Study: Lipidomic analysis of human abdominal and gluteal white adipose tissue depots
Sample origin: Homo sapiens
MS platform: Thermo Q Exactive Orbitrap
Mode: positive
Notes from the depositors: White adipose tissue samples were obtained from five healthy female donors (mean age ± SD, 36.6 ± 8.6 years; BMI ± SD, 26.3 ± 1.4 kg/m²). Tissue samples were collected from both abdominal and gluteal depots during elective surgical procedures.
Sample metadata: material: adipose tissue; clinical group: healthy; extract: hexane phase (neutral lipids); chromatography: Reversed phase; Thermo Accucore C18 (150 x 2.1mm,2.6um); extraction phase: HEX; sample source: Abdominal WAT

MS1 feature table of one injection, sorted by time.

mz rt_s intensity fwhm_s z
939.7640 743 2.6e5 11 -
666.5318 743 2.0e5 11 1
524.5415 743 2.0e5 11 -
253.1803 743 7.1e4 123 -
725.6122 743 6.6e4 35 -
651.3361 743 6.5e4 48 -
550.5570 746 3.4e5 11 -
454.2935 746 9.0e4 171 -
817.5733 746 7.5e4 88 -
454.8663 746 7.2e4 150 -
461.3646 746 6.5e4 45 -
754.6543 746 6.4e4 19 -
545.5095 748 3.7e5 11 -
577.4818 748 1.9e5 13 -
908.7918 748 1.6e5 24 -
601.4744 748 1.1e5 11 -
626.5367 751 1.2e6 35 1
631.4924 751 7.1e5 32 1
662.5736 751 2.1e5 13 -
647.4656 751 1.9e5 32 -
614.8197 756 5.6e4 27 -
257.1000 759 6.7e4 112 -
474.3800 759 6.0e4 45 -
522.8542 759 5.9e4 19 -
597.4866 762 4.1e5 11 -
529.4627 762 3.9e5 13 1
624.5574 762 2.5e5 16 -
629.5131 762 2.0e5 16 -
605.5857 762 1.9e5 11 -
452.2348 762 7.5e4 61 -
285.2065 762 7.3e4 123 -
652.5522 764 1.1e6 16 1
657.5079 764 6.9e5 13 1
922.2922 764 4.5e5 11 1
603.4972 764 4.3e5 13 1
598.5416 764 3.4e5 13 -
738.6250 764 3.3e5 40 1
683.5233 764 2.7e5 24 1
743.5808 764 2.1e5 21 1
568.4284 764 2.0e5 13 -
673.4817 764 1.6e5 11 -
680.5823 764 1.5e5 19 -
566.5521 764 1.2e5 11 -
699.4978 764 7.2e4 13 -
561.1104 764 6.3e4 48 -
370.2956 764 5.3e4 29 -
717.5649 767 1.2e5 24 -
480.8417 767 5.4e4 19 -
769.5964 770 1.9e5 37 1
795.6124 770 1.9e5 19 -
712.6093 770 1.9e5 32 1
644.5624 770 1.8e5 16 -
649.5179 770 1.1e5 11 -
334.8760 770 6.4e4 59 -
372.0666 770 6.4e4 21 -
872.7729 770 5.6e4 13 -
577.4811 772 2.4e5 13 -
709.8263 772 7.2e4 66 -
429.1227 772 7.1e4 56 -
881.7603 772 6.6e4 37 -
296.2307 772 6.2e4 29 -
404.3011 772 5.9e4 19 -
614.5361 775 2.9e5 19 1
714.5886 775 2.8e5 13 1
790.6566 775 2.6e5 21 1
709.5423 775 2.0e5 21 -
619.4922 775 1.5e5 29 -
850.7175 775 6.4e4 21 -
359.8595 775 5.6e4 35 -
419.3525 778 1.3e6 11 1
531.4782 778 1.1e6 11 1
562.5203 778 6.2e5 13 1
704.5830 778 4.2e5 21 1
764.6408 778 4.0e5 32 1
535.4729 778 1.1e5 19 -
943.7373 778 9.3e4 11 -
256.9624 778 8.7e4 158 -
504.8607 778 8.6e4 155 -
495.8347 778 7.2e4 69 -
252.0505 778 6.9e4 27 -
719.8548 778 6.6e4 53 -
514.8774 778 6.6e4 43 -
284.8702 778 6.1e4 16 -
259.9161 780 6.7e4 56 -
385.2352 780 6.4e4 43 -
363.3108 780 6.2e4 24 -
894.8074 780 6.0e4 37 -
725.5191 783 8.9e4 66 -
298.2462 783 5.8e4 19 -
591.3975 786 3.2e5 11 -
436.8716 786 1.2e5 326 -
342.8692 786 7.5e4 163 -
558.8582 786 6.2e4 51 -
530.5157 788 1.4e5 11 -
391.1078 788 8.2e4 152 -
424.2033 788 7.4e4 72 -
288.2537 788 7.0e4 35 -
324.2173 791 1.1e5 310 -
349.0606 791 9.4e4 168 -
317.1154 791 8.6e4 152 -
651.3363 791 7.8e4 13 -
901.8066 791 7.6e4 45 -
439.8727 791 6.5e4 53 -
614.8199 791 5.6e4 19 -
678.5682 794 4.5e5 16 1
683.5234 794 2.9e5 16 -
640.5530 794 1.4e5 43 -
724.6091 794 1.3e5 628 -
478.8447 794 9.9e4 155 -
645.5074 794 9.3e4 29 -
417.3463 794 9.1e4 155 -
453.8624 794 7.2e4 21 -
285.2065 794 6.6e4 19 -
401.2181 794 6.3e4 19 -
651.5332 796 1.5e5 11 -
480.5150 799 1.3e5 11 -
701.4104 799 7.1e4 16 -
659.5018 802 1.4e6 13 1
711.5142 802 3.9e5 13 -
441.2983 802 3.6e5 389 -
728.5805 802 2.9e5 11 -
733.5371 802 2.2e5 11 -
698.5933 802 2.1e5 19 -
818.1892 802 1.9e5 16 1
756.6375 802 1.8e5 24 -
687.5351 804 6.0e5 13 -
666.6035 804 5.0e5 13 1
603.5339 804 4.6e5 16 -
729.5853 804 2.8e5 11 -
742.6202 804 1.1e5 40 -
879.8188 804 1.1e5 268 -
408.2306 804 1.0e5 238 -
704.0104 804 8.3e4 35 -
852.7960 804 7.9e4 187 -
337.2353 804 7.6e4 163 -
798.6818 804 7.6e4 13 -
328.0116 804 7.2e4 16 -
667.5277 807 1.4e6 14 1
633.5078 807 1.2e6 30 1
649.4811 807 4.0e5 22 1
493.3511 807 1.8e5 182 -
266.1732 807 1.1e5 201 -
429.2610 807 9.5e4 56 -
782.6506 807 9.4e4 24 -
692.5829 807 9.1e4 11 -
847.7602 807 8.9e4 203 -
575.5035 807 8.7e4 27 -
257.1363 807 6.8e4 174 -
577.5189 810 1.4e6 11 1
685.4984 810 1.4e6 11 1
339.2895 810 1.4e6 16 1
313.2738 810 1.3e6 14 1
656.5620 810 9.4e5 11 -
703.5689 810 6.0e5 8 -
595.5305 810 4.5e5 11 -
702.4896 810 3.7e5 11 -
521.3823 810 3.3e5 209 1
753.4869 810 3.0e5 11 -
677.4944 810 3.0e5 11 -
675.4702 810 2.9e5 11 1
666.5676 810 2.4e5 14 -
529.4621 810 1.9e5 16 -
778.6563 810 1.8e5 144 1
671.5225 810 1.5e5 16 -
298.3473 810 1.2e5 326 -
672.5258 810 1.0e5 24 -
257.0998 810 8.5e4 43 -
553.3914 810 7.7e4 16 -
453.1666 810 6.4e4 48 -
766.6199 810 6.3e4 32 -
363.1719 810 6.1e4 14 -
530.4064 812 1.0e5 284 -
425.3660 812 8.5e4 238 -
837.7377 815 8.6e4 62 -
586.5418 818 9.2e5 14 -
607.4712 818 3.7e5 14 -
659.4813 818 3.0e5 13 -
469.3297 818 1.5e5 326 -
551.5039 818 1.5e5 19 -
811.6442 820 1.4e5 54 -
698.5918 820 7.3e4 21 -
996.3114 823 2.8e5 11 1
785.6275 823 2.2e5 21 1
416.3742 823 1.5e5 324 -
579.5842 823 1.0e5 11 -
713.6115 823 7.5e4 22 -
806.6878 826 2.3e5 48 1
936.8237 826 1.9e5 11 -
379.2527 826 1.5e5 399 -
531.4093 826 1.1e5 97 -
560.4721 826 7.7e4 30 -
272.2587 829 7.8e5 468 -
419.3161 829 4.9e5 284 -
780.6719 829 4.2e5 19 1
626.5729 829 3.6e5 13 1
704.5831 829 3.5e5 11 -
752.6403 829 2.6e5 238 1
411.3993 829 2.5e5 11 -
428.4260 829 1.9e5 11 -
726.6245 829 1.9e5 40 1
